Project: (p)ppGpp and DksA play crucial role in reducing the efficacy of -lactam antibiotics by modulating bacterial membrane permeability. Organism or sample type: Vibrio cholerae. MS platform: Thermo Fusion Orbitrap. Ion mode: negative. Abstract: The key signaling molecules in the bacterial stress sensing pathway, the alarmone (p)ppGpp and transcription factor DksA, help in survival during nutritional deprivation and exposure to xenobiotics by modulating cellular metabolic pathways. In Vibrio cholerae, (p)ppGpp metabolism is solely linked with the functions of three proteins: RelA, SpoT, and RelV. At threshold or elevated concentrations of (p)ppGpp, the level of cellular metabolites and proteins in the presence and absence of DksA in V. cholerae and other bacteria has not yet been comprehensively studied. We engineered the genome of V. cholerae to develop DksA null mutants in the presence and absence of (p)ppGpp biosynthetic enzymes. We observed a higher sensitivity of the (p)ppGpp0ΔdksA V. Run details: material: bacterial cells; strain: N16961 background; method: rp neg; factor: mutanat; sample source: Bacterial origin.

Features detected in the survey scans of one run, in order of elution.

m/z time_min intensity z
705.472 11.37 1.3e4 -
617.419 11.37 1.3e4 -
190.994 11.37 1.2e4 -
300.992 11.37 1.2e4 -
118.927 11.37 1.1e4 -
271.001 11.37 1.0e4 -
383.015 11.37 9.6e3 -
732.519 11.37 9.2e3 -
317.023 11.37 8.9e3 -
657.450 11.37 8.6e3 -
287.033 11.37 8.2e3 -
117.925 11.37 8.1e3 -
274.996 11.37 8.0e3 -
415.001 11.37 7.9e3 -
379.001 11.37 7.8e3 -
633.036 11.37 7.5e3 -
317.003 11.37 7.1e3 -
113.024 11.37 7.0e3 -
229.108 11.37 6.8e3 -
597.018 11.37 6.7e3 -
447.144 11.37 6.4e3 -
481.012 11.37 6.4e3 -
531.026 11.37 6.2e3 -
508.985 11.37 6.0e3 -
220.984 11.37 5.9e3 -
411.008 11.37 5.3e3 -
702.508 11.40 3.2e4 1
157.012 11.40 2.1e4 -
159.007 11.40 1.8e4 -
390.315 11.40 1.7e4 -
320.998 11.40 1.3e4 -
370.995 11.40 1.1e4 -
303.007 11.40 1.1e4 -
417.017 11.40 9.9e3 -
533.005 11.40 7.6e3 -
227.011 11.40 7.2e3 -
599.014 11.40 7.1e3 -
347.013 11.40 7.1e3 -
144.066 11.40 6.4e3 -
757.483 11.40 6.1e3 -
159.066 11.40 6.1e3 -
548.999 11.40 6.1e3 -
623.537 11.43 2.8e4 1
465.304 11.43 1.4e4 -
231.006 11.43 8.3e3 -
746.560 11.43 8.0e3 -
734.507 11.43 7.9e3 -
356.999 11.43 7.7e3 -
299.919 11.43 7.0e3 -
145.087 11.43 6.7e3 -
365.024 11.43 5.9e3 -
495.008 11.43 5.3e3 -
146.923 11.46 1.8e4 -
223.020 11.46 1.7e4 -
141.056 11.46 1.3e4 -
268.986 11.46 1.2e4 -
194.924 11.46 1.1e4 -
619.248 11.46 1.0e4 -
233.004 11.46 8.8e3 -
367.020 11.46 8.7e3 -
451.002 11.46 8.5e3 -
581.023 11.46 7.7e3 -
399.008 11.46 7.0e3 -
497.024 11.46 5.7e3 -
148.919 11.49 8.2e3 -
669.017 11.49 7.8e3 -
337.549 11.49 7.6e3 -
348.993 11.49 7.1e3 -
475.175 11.55 3.4e4 1
704.488 11.55 2.6e4 1
173.926 11.55 1.8e4 -
340.869 11.55 1.3e4 -
339.258 11.55 1.2e4 -
339.142 11.55 9.8e3 -
543.163 11.55 9.3e3 -
290.988 11.55 6.2e3 -
730.503 11.58 3.2e4 1
424.178 11.58 2.4e4 -
339.276 11.58 1.7e4 -
397.159 11.58 1.6e4 -
453.180 11.58 1.0e4 -
369.036 11.58 1.0e4 -
451.039 11.58 9.1e3 -
770.571 11.58 9.0e3 -
252.991 11.58 8.4e3 -
796.437 11.58 8.2e3 -
723.458 11.58 7.7e3 -
265.011 11.58 7.1e3 -
246.981 11.58 6.9e3 -
303.200 11.61 3.5e4 -
440.151 11.61 3.2e4 -
815.507 11.61 1.3e4 -
700.492 11.61 1.2e4 -
160.842 11.61 1.1e4 -
401.006 11.61 1.0e4 -
204.993 11.61 9.4e3 -
136.892 11.61 9.2e3 -
856.466 11.61 8.8e3 -
162.839 11.61 8.2e3 -
583.039 11.61 7.3e3 -
391.226 11.61 6.4e3 -
103.003 11.61 5.7e3 -
117.919 11.64 2.4e4 -
134.894 11.64 2.4e4 -
253.217 11.64 1.8e4 -
191.014 11.64 1.4e4 -
286.996 11.64 1.3e4 -
702.472 11.64 1.0e4 -
165.019 11.64 7.7e3 -
186.999 11.64 6.5e3 -
505.333 11.64 6.2e3 -
269.002 11.64 6.2e3 -
113.926 11.67 3.7e4 -
367.231 11.67 3.2e4 -
159.979 11.67 2.9e4 -
128.950 11.67 2.4e4 -
98.939 11.67 2.4e4 -
114.934 11.67 2.1e4 -
218.989 11.67 1.6e4 -
133.923 11.67 1.6e4 -
102.932 11.67 1.4e4 -
351.009 11.67 1.2e4 -
369.000 11.67 1.2e4 -
730.540 11.67 1.2e4 -
387.115 11.67 9.5e3 -
173.003 11.67 8.5e3 -
517.011 11.67 8.2e3 -
567.007 11.67 7.1e3 -
319.039 11.67 6.7e3 -
469.158 11.70 1.9e4 -
855.462 11.70 1.6e4 -
365.141 11.70 1.5e4 -
162.999 11.70 1.3e4 -
127.001 11.70 1.1e4 -
418.996 11.70 9.6e3 -
142.992 11.70 8.8e3 -
647.456 11.70 8.8e3 -
537.146 11.70 8.2e3 -
269.006 11.70 8.0e3 -
130.929 11.70 8.0e3 -
499.020 11.70 7.9e3 -
188.998 11.70 7.6e3 -
128.997 11.70 7.2e3 -
850.483 11.73 2.1e4 1
192.989 11.73 1.9e4 -
168.989 11.73 1.8e4 -
337.029 11.73 1.7e4 -
245.002 11.73 1.5e4 -
639.247 11.73 1.4e4 -
212.996 11.73 1.4e4 -
236.999 11.73 1.1e4 -
118.992 11.73 1.1e4 -
403.001 11.73 1.1e4 -
385.010 11.73 1.1e4 -
262.992 11.73 1.1e4 -
483.009 11.73 9.9e3 -
272.959 11.73 9.7e3 -
333.018 11.73 9.4e3 -
354.983 11.73 9.1e3 -
917.433 11.73 8.9e3 -
828.489 11.73 8.9e3 -
230.986 11.73 8.8e3 -
253.011 11.73 7.7e3 -
535.001 11.73 6.4e3 -
144.992 11.76 3.8e4 -
180.989 11.76 2.4e4 -
218.989 11.76 1.4e4 -
319.003 11.76 1.2e4 -
200.998 11.76 1.1e4 -
304.987 11.76 1.0e4 -
170.987 11.76 1.0e4 -
288.992 11.76 1.0e4 -
386.990 11.76 9.4e3 -
272.981 11.76 9.2e3 -
289.008 11.76 8.2e3 -
777.446 11.76 7.2e3 -
84.951 11.76 7.1e3 -
174.999 11.76 7.0e3 -
294.982 11.79 1.9e4 -
254.990 11.79 1.4e4 -
222.984 11.79 1.3e4 -
212.979 11.79 1.1e4 -
224.996 11.79 9.6e3 -
150.999 11.79 8.5e3 -
224.999 11.79 8.1e3 -
289.937 11.79 7.8e3 -
693.473 11.82 2.3e4 1
148.950 11.82 1.9e4 -
772.467 11.82 1.7e4 -
912.454 11.82 1.6e4 -
278.908 11.82 1.6e4 -
313.176 11.82 1.3e4 -
91.012 11.82 1.0e4 -
322.887 11.82 1.0e4 -
455.143 11.82 9.2e3 -
799.487 11.82 9.0e3 -
150.947 11.82 8.4e3 -
208.984 11.82 7.7e3 -
218.982 11.85 1.7e4 -
849.445 11.85 1.7e4 -
